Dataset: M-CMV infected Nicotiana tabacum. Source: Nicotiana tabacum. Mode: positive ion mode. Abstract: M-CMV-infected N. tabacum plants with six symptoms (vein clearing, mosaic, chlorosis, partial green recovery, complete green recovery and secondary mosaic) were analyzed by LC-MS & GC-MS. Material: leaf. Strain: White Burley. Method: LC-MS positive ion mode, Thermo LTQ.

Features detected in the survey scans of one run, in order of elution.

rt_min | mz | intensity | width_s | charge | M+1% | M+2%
3.39 | 463.6 | 1.9e4 | 8 | - | - | -
3.39 | 430.4 | 1.6e4 | 4 | - | - | -
3.40 | 435.5 | 2.3e4 | 5 | - | - | -
3.40 | 443.9 | 2.2e4 | 2 | - | - | -
3.40 | 506.9 | 2.0e4 | 4 | - | - | -
3.40 | 508.5 | 1.8e4 | 2 | - | - | -
3.40 | 439.4 | 1.7e4 | 3 | - | - | -
3.40 | 262.2 | 1.7e4 | 3 | - | - | -
3.40 | 451.6 | 1.7e4 | 6 | - | - | -
3.40 | 230.2 | 1.5e4 | 5 | - | - | -
3.40 | 885.7 | 1.5e4 | 2 | - | - | -
3.40 | 556.4 | 1.4e4 | 3 | - | - | -
3.40 | 685.7 | 4.3e4 | 2 | 1 | 52 | -
3.40 | 837.7 | 3.6e4 | 4 | 1 | 49 | -
3.40 | 535.4 | 2.1e4 | 3 | - | - | -
3.40 | 431.4 | 1.7e4 | 4 | - | - | -
3.40 | 505.0 | 1.7e4 | 2 | - | - | -
3.40 | 252.2 | 1.6e4 | 3 | - | - | -
3.40 | 856.9 | 1.3e4 | 4 | - | - | -
3.41 | 538.1 | 4.0e4 | 2 | 1 | 35 | -
3.41 | 536.2 | 3.1e4 | 4 | - | - | -
3.41 | 443.4 | 2.5e4 | 4 | - | - | -
3.41 | 330.3 | 1.8e4 | 3 | - | - | -
3.41 | 518.4 | 1.5e4 | 4 | - | - | -
3.41 | 460.7 | 1.4e4 | 4 | - | - | -
3.41 | 410.4 | 1.3e4 | 6 | - | - | -
3.42 | 256.2 | 2.4e4 | 9 | - | - | -
3.42 | 427.5 | 2.3e4 | 7 | - | - | -
3.42 | 246.2 | 2.2e4 | 3 | - | - | -
3.42 | 129.1 | 2.1e4 | 22 | - | - | -
3.42 | 552.1 | 2.0e4 | 3 | - | - | -
3.42 | 516.7 | 1.4e4 | 3 | - | - | -
3.42 | 444.4 | 1.4e4 | 4 | - | - | -
3.42 | 344.4 | 5.4e4 | 3 | 1 | 24 | -
3.42 | 869.8 | 2.2e4 | 3 | 1 | 76 | -
3.42 | 384.2 | 2.0e4 | 3 | - | - | -
3.42 | 534.4 | 1.7e4 | 6 | - | - | -
3.43 | 298.2 | 6.7e4 | 2 | - | - | -
3.43 | 426.9 | 2.1e4 | 9 | - | - | -
3.43 | 718.1 | 1.7e4 | 2 | - | - | -
3.44 | 272.2 | 5.4e4 | 3 | - | - | -
3.44 | 273.3 | 2.1e4 | 5 | - | - | -
3.44 | 716.7 | 1.6e4 | 2 | - | - | -
3.44 | 459.4 | 1.3e4 | 9 | - | - | -
3.44 | 173.1 | 5.6e4 | 2 | - | - | -
3.44 | 303.5 | 5.5e4 | 4 | - | - | -
3.44 | 80.2 | 1.7e4 | 6 | - | - | -
3.45 | 182.9 | 4.2e4 | 3 | - | - | -
3.45 | 389.3 | 2.5e4 | 2 | - | - | -
3.45 | 442.9 | 1.5e4 | 2 | - | - | -
3.46 | 242.2 | 2.7e4 | 2 | - | - | -
3.46 | 381.4 | 2.4e4 | 3 | - | - | -
3.46 | 241.2 | 2.4e4 | 3 | - | - | -
3.46 | 258.2 | 2.0e4 | 9 | - | - | -
3.46 | 437.0 | 1.5e4 | 2 | - | - | -
3.47 | 219.1 | 3.5e4 | 3 | - | - | -
3.47 | 359.1 | 2.9e4 | 4 | - | - | -
3.47 | 491.5 | 1.3e4 | 7 | - | - | -
3.47 | 313.1 | 3.5e4 | 3 | - | - | -
3.47 | 193.2 | 2.5e4 | 6 | - | - | -
3.47 | 608.4 | 2.4e4 | 1 | - | - | -
3.47 | 488.1 | 2.0e4 | 4 | - | - | -
3.47 | 284.1 | 1.9e4 | 4 | - | - | -
3.47 | 175.1 | 1.6e4 | 5 | - | - | -
3.47 | 609.5 | 1.5e4 | 3 | - | - | -
3.47 | 504.9 | 1.5e4 | 2 | - | - | -
3.47 | 380.3 | 1.5e4 | 3 | - | - | -
3.48 | 326.2 | 5.1e4 | 5 | - | - | -
3.48 | 378.2 | 4.0e4 | 2 | - | - | -
3.48 | 146.0 | 2.5e4 | 4 | - | - | -
3.48 | 463.2 | 2.3e4 | 6 | - | - | -
3.48 | 457.7 | 1.7e4 | 4 | - | - | -
3.48 | 384.3 | 1.6e4 | 3 | - | - | -
3.49 | 296.0 | 3.7e4 | 8 | - | - | -
3.49 | 379.2 | 3.2e4 | 2 | - | - | -
3.49 | 377.3 | 2.7e4 | 3 | - | - | -
3.49 | 328.3 | 2.1e4 | 3 | - | - | -
3.49 | 383.4 | 2.0e4 | 3 | - | - | -
3.49 | 407.4 | 1.9e4 | 3 | - | - | -
3.49 | 376.3 | 1.7e4 | 3 | - | - | -
3.50 | 232.1 | 4.3e4 | 4 | - | - | -
3.50 | 92.1 | 3.3e4 | 27 | - | - | -
3.50 | 104.0 | 3.3e4 | 56 | - | - | -
3.50 | 85.0 | 3.0e4 | 35 | - | - | -
3.50 | 487.4 | 2.3e4 | 2 | - | - | -
3.50 | 160.2 | 2.3e4 | 54 | - | - | -
3.50 | 482.5 | 2.0e4 | 3 | - | - | -
3.50 | 538.0 | 6.2e4 | 3 | 1 | 30 | -
3.50 | 208.1 | 2.3e4 | 11 | - | - | -
3.50 | 543.5 | 2.1e4 | 2 | - | - | -
3.50 | 158.2 | 1.5e4 | 20 | - | - | -
3.50 | 293.3 | 1.5e4 | 4 | - | - | -
3.50 | 537.2 | 1.4e4 | 4 | - | - | -
3.51 | 292.3 | 2.8e4 | 2 | - | - | -
3.51 | 331.3 | 2.7e4 | 5 | - | - | -
3.51 | 440.8 | 1.5e4 | 4 | - | - | -
3.51 | 354.3 | 1.4e4 | 4 | - | - | -
3.51 | 364.5 | 1.4e4 | 5 | - | - | -
3.53 | 327.2 | 2.3e4 | 2 | - | - | -
3.53 | 305.1 | 6.3e4 | 2 | - | - | -
